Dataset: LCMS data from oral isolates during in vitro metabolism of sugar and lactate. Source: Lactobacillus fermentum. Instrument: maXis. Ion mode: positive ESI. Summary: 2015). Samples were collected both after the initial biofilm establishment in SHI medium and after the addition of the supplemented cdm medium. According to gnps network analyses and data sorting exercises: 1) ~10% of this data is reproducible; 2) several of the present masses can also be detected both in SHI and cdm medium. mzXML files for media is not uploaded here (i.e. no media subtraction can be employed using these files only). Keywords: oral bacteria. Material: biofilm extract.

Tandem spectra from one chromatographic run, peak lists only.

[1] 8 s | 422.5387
strong (>30%): 258.013 296.205 131.001 203.064 387.474 353.187 316.939 223.050 243.014 269.842 305.024 253.056 357.204 313.198 314.206 415.960 330.248 333.846 341.927 377.019 393.972 196.064 373.965 420.333 311.959 331.222 112.990 263.932 346.906 250.908 353.954 380.230 295.192 340.005 376.679 285.958

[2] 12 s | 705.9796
strong (>30%): 644.006
medium (5-30%): 645.017 602.019 324.946 646.019 415.272 705.970 231.883 388.905 540.006 360.964 413.834 416.831 558.332 565.990 594.066 455.989 331.218 530.010 557.133 592.810 659.999 642.362 353.965 377.201 420.879 286.911 648.941 327.747 561.982 577.362 622.031 663.803
weak (<5%): 588.129 377.986 645.083

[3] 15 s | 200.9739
strong (>30%): 156.983 158.979
medium (5-30%): 106.948 200.971 128.946 108.960 152.953 172.980 138.973 140.970 123.120 162.993 146.945 157.994 100.939 169.983 144.944 144.978 153.952 164.938 121.033 108.926 154.009 138.934 176.973 110.924 112.063 126.956 154.952 182.965 126.936 140.933 154.986 117.931 173.976 131.000

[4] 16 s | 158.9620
strong (>30%): 112.028
medium (5-30%): 131.003 112.992 149.011 103.021 140.147 94.014 96.015 113.030 139.032 130.065 108.959 116.024 140.041 114.026 158.963 141.143 102.098
weak (<5%): 157.094 131.052 121.972 143.081 96.968 157.167 90.082 117.935 130.829 112.148 146.111 112.091

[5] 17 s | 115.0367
strong (>30%): 113.035
medium (5-30%): 96.009 115.038 95.023 113.070

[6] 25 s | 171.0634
strong (>30%): 171.062 112.027
medium (5-30%): 107.074 128.071 106.067 134.059 125.117 100.953 111.119 160.974 132.004 135.032 151.030 154.021 142.021 93.053 116.010 124.009 156.980 124.074 133.016 113.939 101.023 128.046 131.000 113.068 152.010 152.071 153.037 130.051 145.052 156.088 111.982 146.990 155.078
weak (<5%): 137.115

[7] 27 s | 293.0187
strong (>30%): 141.015 275.011 156.981 121.065
medium (5-30%): 174.987 144.957 148.951 172.949 143.081 114.054 163.003 103.055 218.034 138.088 221.018 157.030 138.063 177.071 157.989 164.093 202.990 138.971 110.973 128.985 160.949 233.152 214.922 277.057 149.027 230.141 142.019 248.029 273.036 207.074 155.088 190.961

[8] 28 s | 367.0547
strong (>30%): 249.027 174.993 156.980
medium (5-30%): 138.971 250.033 175.994 240.990 131.003 293.014 365.140 110.974 149.016 231.013 267.039 299.089 275.008 245.101 185.089 219.014 231.186 277.061 191.033 181.052 193.001 263.037 218.055 276.036 186.002 222.120 251.018 207.053 245.225 345.028 275.057 149.131 215.045

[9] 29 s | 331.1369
strong (>30%): 177.006 177.062 155.080 195.073 178.063
medium (5-30%): 153.102 283.098 195.021 149.013 174.987 171.061 214.015 229.049 260.056 157.014 201.097 257.045 291.011 208.997 194.026 329.052 201.014 132.006 244.046 295.195 327.992 135.113 160.969 255.018 311.054 133.104 131.004 319.080 283.065 176.148 255.064

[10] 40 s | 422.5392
strong (>30%): 131.001 377.010 299.058 347.028 313.197 267.091 408.056 149.015 227.957 295.017 400.020 198.089 230.032 252.041 374.931 253.057 373.003 167.001 193.990 331.070 271.056 227.993 283.057 112.992 266.070 301.036 362.012 223.041 375.074 397.025 199.059 233.027 331.207 371.072 393.967 222.138

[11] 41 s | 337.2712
strong (>30%): 337.270
medium (5-30%): 171.999 253.049 205.045 294.081 195.059 252.933 285.066 261.065 335.263 169.099 244.957 289.058 296.115 168.951 193.998 198.041 318.052 207.051 210.935 263.001 318.993 133.044 216.020 287.086 303.063 178.988 136.900 303.091 113.021 164.981 335.112 151.009 170.104 204.006 167.049

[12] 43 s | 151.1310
strong (>30%): 135.104
medium (5-30%): 151.129 134.095 136.107 120.084 105.030 107.050 133.088 110.976 115.953 118.076 119.073 121.088 130.008 133.046 149.107
weak (<5%): 149.009 110.022 122.113 107.073 149.065 130.027 132.079 117.075 110.037 135.144 133.007

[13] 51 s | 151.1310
strong (>30%): 135.103 151.131 134.096
medium (5-30%): 136.108 120.080 110.974 118.007 139.100 148.117 118.061 126.983 115.053 122.097 121.081 110.059 125.057
weak (<5%): 131.000 132.004 134.942 131.974 142.910 116.892

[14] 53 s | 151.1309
strong (>30%): 135.104 134.098
medium (5-30%): 151.131 120.083 134.024 138.046 110.059 125.060 131.062 132.006 106.066 94.067 136.107 105.032
weak (<5%): 142.157 128.019 124.984 132.075 128.985 136.177

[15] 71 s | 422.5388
strong (>30%): 377.019 131.001 101.061
medium (5-30%): 379.012 318.031 214.042 335.018 343.234 149.019 225.078 354.962 313.152 331.218 403.034 359.226 123.991 331.961 223.996 375.082 98.975 249.061 295.058 316.935 188.071 262.043 263.008 374.954 397.972 247.083 313.207 373.942 113.002 347.925 419.284 234.104 397.024

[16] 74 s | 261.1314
strong (>30%): 261.130
medium (5-30%): 249.183 136.070 232.022 169.081 131.005 230.044 124.087 133.023 207.056 195.075 215.082 154.036 192.999 174.993 194.950 160.069 171.112 182.074 199.031 146.995 223.050 159.031 243.154 205.071 213.090 219.114 177.021 182.999 216.752 114.090 168.083 213.024 117.961 186.986 112.991

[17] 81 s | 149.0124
strong (>30%): 135.104 134.094 136.105
medium (5-30%): 132.001 147.063 128.949 140.001 133.005 98.961 119.060 106.011 110.007 130.961 120.082 137.962 134.056 92.057
weak (<5%): 105.997

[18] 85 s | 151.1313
strong (>30%): 135.104
medium (5-30%): 151.130 134.097 136.106 122.092 120.078 119.064 102.952 120.028 112.006 118.061 107.057 132.003 106.065 109.074 148.114 110.974 133.012 103.057 115.051 133.978
weak (<5%): 135.922

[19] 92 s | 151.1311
strong (>30%): 135.104 151.128
medium (5-30%): 134.096 132.004 136.108 107.076 104.009 107.057 131.004 97.991 134.010 146.990 120.081 149.017 128.019 148.978 110.970 108.083
weak (<5%): 135.170

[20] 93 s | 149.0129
strong (>30%): 135.104 134.096
medium (5-30%): 136.110 132.005 120.083 113.960 91.054 106.063 118.061 124.016 133.090 107.082 121.970

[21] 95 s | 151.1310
strong (>30%): 135.104
medium (5-30%): 151.132 134.096 136.108 122.095 111.018 120.081 109.074 102.015 123.089 109.053 107.074 132.001 103.059 104.009 121.088 149.109 101.991
weak (<5%): 134.931

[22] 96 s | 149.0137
strong (>30%): 135.105 134.097
medium (5-30%): 120.079 132.005 103.059 106.005 136.103 122.102 112.989 130.997 147.162 106.071 110.012 128.019 133.000 130.038 137.045
weak (<5%): 124.017

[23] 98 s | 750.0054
strong (>30%): 130.159
medium (5-30%): 622.041 131.164 321.993 553.972 442.010 399.988 663.726 353.000 247.997 728.966 250.020 581.982 400.940 132.169 426.952 623.029 129.053 562.001 639.455 443.438 512.941 659.902 705.981 553.082 639.882 626.362 750.011 435.071 643.991 445.910 604.027 602.020 691.938 600.817 603.029

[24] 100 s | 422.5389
strong (>30%): 377.017 131.005 228.077 383.652 414.461 261.059 399.232 131.949 224.947
medium (5-30%): 149.014 313.187 337.174 373.957 267.976 420.304 49.978 331.218 277.013 191.027 313.152 353.962 388.046 295.199 274.940 239.047 356.963 279.067 320.110 394.858 206.092 295.130 343.935 238.014 265.943 365.124 319.007

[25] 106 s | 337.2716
strong (>30%): 337.270
medium (5-30%): 299.082 239.241 201.979 233.121 277.082 274.049 249.061 257.256 262.059 172.117 243.038 218.996 300.063 155.083 183.061 299.285 225.108 331.204 181.913 151.006 178.010 313.074 299.932 313.113 332.121 224.035 149.007 292.088 309.076 261.049 271.096 329.937 256.924 267.074 302.004

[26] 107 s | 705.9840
strong (>30%): 644.007
medium (5-30%): 705.974 645.001 611.134 441.261 381.970 602.011 442.294 531.527 283.114 233.927 420.953 643.901 645.988 267.103 363.069 427.902 426.219 472.082 497.366 393.953 449.088 587.014 284.113 308.985 498.094 523.505 596.931 483.116 668.637 337.273 359.732 435.071 540.591 240.014 375.918

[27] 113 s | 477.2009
strong (>30%): 283.105
medium (5-30%): 299.090 284.108 317.102 477.199 281.077 271.099 396.172 446.527 285.103 301.085 331.200 412.992 461.222 261.126 295.188 220.105 214.050 276.159 389.096 265.032 388.242 163.074 296.054 309.069 317.067
weak (<5%): 197.126 100.995 215.970 271.971 289.103 335.076 405.247 436.533 300.093 445.535

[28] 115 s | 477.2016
strong (>30%): 283.104
medium (5-30%): 299.090 477.199 281.080 317.099 284.107 280.097 253.085 219.112 261.125 301.088
weak (<5%): 216.067 282.087 239.044 317.133 167.025 221.057 301.127 217.039 272.099 207.042 273.026 442.043 237.125 387.251 456.052 161.111 285.073 235.066 366.082 136.076 177.039 194.004 219.052 271.099 313.053

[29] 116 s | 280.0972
strong (>30%): 197.129 219.111 280.100 253.087 261.117 232.238 243.119 215.001 136.075 220.129 147.014 121.000 247.055 236.105 155.003 240.005 198.142 112.987 239.004 263.230 224.041 229.082 251.990 103.041 181.109 221.033
medium (5-30%): 212.037 126.132 180.111 234.113 237.073 165.168 201.041 271.046 278.240 152.993

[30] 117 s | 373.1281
strong (>30%): 131.001 177.007 149.012
medium (5-30%): 253.084 271.094 289.107 112.991 128.984 235.075 98.975 195.018 197.126 290.107
weak (<5%): 229.927 272.094 167.021 132.005 178.011 317.108 283.101 174.992 180.063 275.083 236.083 168.050 299.093 175.033 281.082 192.019 254.090 261.122 247.930 100.992 107.047 196.062 201.982

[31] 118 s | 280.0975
strong (>30%): 280.094 219.109
medium (5-30%): 246.124 220.120 229.100 182.959 258.073 209.023 249.973 262.129 239.047 174.998 253.100 136.077 278.193 191.016 197.130 261.117 147.019 152.121 271.092 188.983 243.111 235.119 272.076 169.135 165.027 223.002 162.029 207.179 131.086 141.988 149.024 195.014 197.935 260.047

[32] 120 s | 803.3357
strong (>30%): 283.105 280.096 410.152 410.654 540.714 363.082 345.073
medium (5-30%): 261.121 605.189 299.070 540.217 317.083 541.197 284.111 335.092 606.195 364.087 301.116 559.185 262.119 542.202 560.189 607.201 300.075 281.100 380.652 282.088 346.077 413.016 451.119 411.164 319.071 345.346 333.053 412.664 232.963

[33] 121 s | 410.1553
strong (>30%): 280.098
medium (5-30%): 335.090 359.242 317.074 281.178 302.108 344.083 235.125 299.054 342.412 180.012 329.106 160.064 236.072 321.204 245.110 317.236 385.217 194.981 290.200 367.119 153.060 282.090 229.043 177.052 317.115 338.125 198.044 262.127 309.122 261.119 211.039 339.223 357.226 361.126 243.011

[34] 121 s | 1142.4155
strong (>30%): 622.180 380.075 362.064 623.180
medium (5-30%): 363.065 882.294 883.284 381.083 559.179 884.298 624.189 364.066 490.056 283.107
weak (<5%): 366.067 622.246 541.030 688.538 727.306 758.220 335.087 881.276 627.184 371.053 669.244 625.132 727.698 560.180 617.156 592.083 885.295 373.372 415.280 490.572 644.123 752.204

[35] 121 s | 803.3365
strong (>30%): 283.102 280.096 410.154 284.104
medium (5-30%): 345.074 543.222 262.122 363.086 540.219 410.657 299.062 317.081 540.714 411.158 261.124 362.084 605.183 335.091 644.005 401.119 541.188 282.096 347.093 592.659 364.095 405.081 559.167 301.111 365.106 373.103 541.707 154.073 558.124 561.194 649.214 292.051

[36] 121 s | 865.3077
strong (>30%): 605.191 363.084 345.073 335.081
medium (5-30%): 317.078 364.086 299.064 299.086 559.177 603.170 231.062 816.113 361.096 356.076 515.526 241.055 300.069 169.946 255.020 346.089 476.081 606.189 468.060 213.053 560.208 412.054 474.173 514.144 669.187 132.102 301.081 511.175 250.020 348.092 473.162 605.112

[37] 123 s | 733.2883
strong (>30%): 644.009 473.167
medium (5-30%): 131.001 622.027 377.014 474.166 149.012 115.037 645.011 642.512 231.063 110.064 343.102 396.207 447.289 388.175 355.037 473.280 571.757 299.069 331.120 473.120 232.059 379.004 386.033 393.005 257.045 383.028 395.087 476.972 317.084 329.023 538.012 471.181 362.065 335.050

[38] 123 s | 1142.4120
strong (>30%): 380.075 622.181 362.066 623.181
medium (5-30%): 882.292 363.069 883.294 801.545 559.184 538.030 688.058 493.543 461.111 362.209 522.545 547.437 625.172 882.137 283.107 433.470 197.090 359.008 588.022 548.099 364.074 488.093 545.214 548.015 753.100 624.182 685.732 1030.872 543.213 521.881 596.148 842.031

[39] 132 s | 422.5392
strong (>30%): 131.004 329.057 408.185 385.998 377.668 113.000 155.085 289.025 190.901 280.175 346.920 100.991 336.954 351.028 351.957 357.204 229.031 262.104 185.923 377.012 291.012 395.958 360.019 228.916 310.127 149.008 313.204 404.002 146.980 228.977 274.000 386.029 141.086 179.895 339.143 292.003

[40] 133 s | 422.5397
strong (>30%): 377.017 311.941 301.993 223.044 333.155 386.018 255.115 177.026 293.065 209.964 259.062 310.007 175.109 394.980 256.057 204.977 257.977 171.037 290.129 214.869 240.051 388.253 253.962 289.109 331.949 304.055 329.117 173.013 222.022 288.065 292.051 335.163 376.659 324.118 228.137 378.028
